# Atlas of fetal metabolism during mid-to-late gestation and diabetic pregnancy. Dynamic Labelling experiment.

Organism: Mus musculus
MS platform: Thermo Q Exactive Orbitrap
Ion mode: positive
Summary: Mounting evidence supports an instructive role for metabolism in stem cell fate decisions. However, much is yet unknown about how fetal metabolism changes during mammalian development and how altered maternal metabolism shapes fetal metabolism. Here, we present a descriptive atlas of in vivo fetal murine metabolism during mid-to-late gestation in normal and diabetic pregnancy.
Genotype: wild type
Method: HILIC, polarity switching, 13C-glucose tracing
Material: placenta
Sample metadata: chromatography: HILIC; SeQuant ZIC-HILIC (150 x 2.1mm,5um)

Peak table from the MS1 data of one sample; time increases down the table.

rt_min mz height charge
5.44 166.9747 1.1e4 -
5.44 335.1952 9.7e3 -
5.44 255.0905 9.6e3 -
5.44 203.1021 9.3e3 -
5.44 119.0860 7.4e3 -
5.44 81.0704 7.4e3 -
5.44 145.0492 7.2e3 -
5.44 112.1055 7.1e3 -
5.44 169.0970 6.1e3 -
5.44 354.2090 5.9e3 -
5.44 169.1220 5.4e3 -
5.50 174.0384 7.3e4 -
5.50 212.0863 5.8e4 -
5.50 158.1174 4.4e4 -
5.50 313.1425 4.4e4 1
5.50 230.1380 3.2e4 -
5.50 217.1539 3.1e4 -
5.50 83.0608 2.7e4 -
5.50 153.0535 2.4e4 -
5.50 197.0532 2.1e4 -
5.50 445.1373 1.9e4 -
5.50 161.0959 1.5e4 -
5.50 172.1522 1.4e4 -
5.50 373.1365 1.3e4 -
5.50 416.0267 1.2e4 -
5.50 382.8753 9.8e3 -
5.50 224.1272 9.7e3 -
5.50 253.1083 9.4e3 -
5.50 153.0908 9.3e3 -
5.50 103.9558 9.2e3 -
5.50 124.0393 9.0e3 -
5.50 184.1328 8.3e3 -
5.50 103.0506 7.7e3 -
5.50 169.0857 7.5e3 -
5.50 171.1377 7.2e3 -
5.50 127.1117 6.6e3 -
5.50 235.0745 6.5e3 -
5.50 102.1280 6.5e3 -
5.50 194.0980 6.1e3 -
5.50 172.1096 5.8e3 -
5.50 296.2576 5.6e3 -
5.50 227.2003 5.4e3 -
5.55 282.1191 1.1e5 -
5.55 198.1235 1.1e5 -
5.55 84.0813 6.8e4 -
5.55 162.0499 6.5e4 -
5.55 213.0939 6.3e4 -
5.55 81.0452 5.8e4 -
5.55 227.1134 5.1e4 -
5.55 158.0445 3.6e4 -
5.55 175.0710 3.6e4 -
5.55 196.0966 3.6e4 -
5.55 121.0318 3.5e4 -
5.55 109.0763 3.5e4 -
5.55 96.0811 3.0e4 -
5.55 154.1336 2.4e4 -
5.55 200.1214 2.4e4 -
5.55 257.0739 2.1e4 -
5.55 244.1109 1.7e4 -
5.55 171.0894 1.6e4 -
5.55 115.0948 1.6e4 -
5.55 159.1126 1.3e4 -
5.55 174.0759 1.2e4 -
5.55 304.1744 1.2e4 -
5.55 160.1329 1.1e4 -
5.55 371.0224 1.0e4 -
5.55 84.0448 1.0e4 -
5.55 135.0299 9.4e3 -
5.55 422.1824 9.2e3 -
5.55 160.0931 8.0e3 -
5.55 245.1489 7.5e3 -
5.55 380.1729 7.5e3 -
5.55 204.0438 7.4e3 -
5.55 396.1674 6.6e3 -
5.55 110.1048 6.3e3 -
5.61 112.0872 5.9e4 -
5.61 112.1083 3.5e4 -
5.61 212.1086 3.3e4 -
5.61 193.1332 3.0e4 -
5.61 500.2952 2.9e4 -
5.61 147.0472 2.6e4 -
5.61 199.1803 2.2e4 -
5.61 167.1541 2.2e4 -
5.61 168.0652 2.0e4 -
5.61 170.1172 2.0e4 -
5.61 356.2172 1.9e4 -
5.61 155.0102 1.8e4 -
5.61 278.1228 1.7e4 -
5.61 112.0759 1.7e4 -
5.61 384.2200 1.5e4 -
5.61 114.0663 1.5e4 -
5.61 145.1051 1.3e4 -
5.61 98.9845 1.2e4 -
5.61 196.0634 1.2e4 -
5.61 212.0610 1.1e4 -
5.61 164.0737 8.7e3 -
5.61 179.0635 7.8e3 -
5.61 212.1641 6.6e3 -
5.61 114.1278 5.6e3 -
5.61 615.9884 5.5e3 -
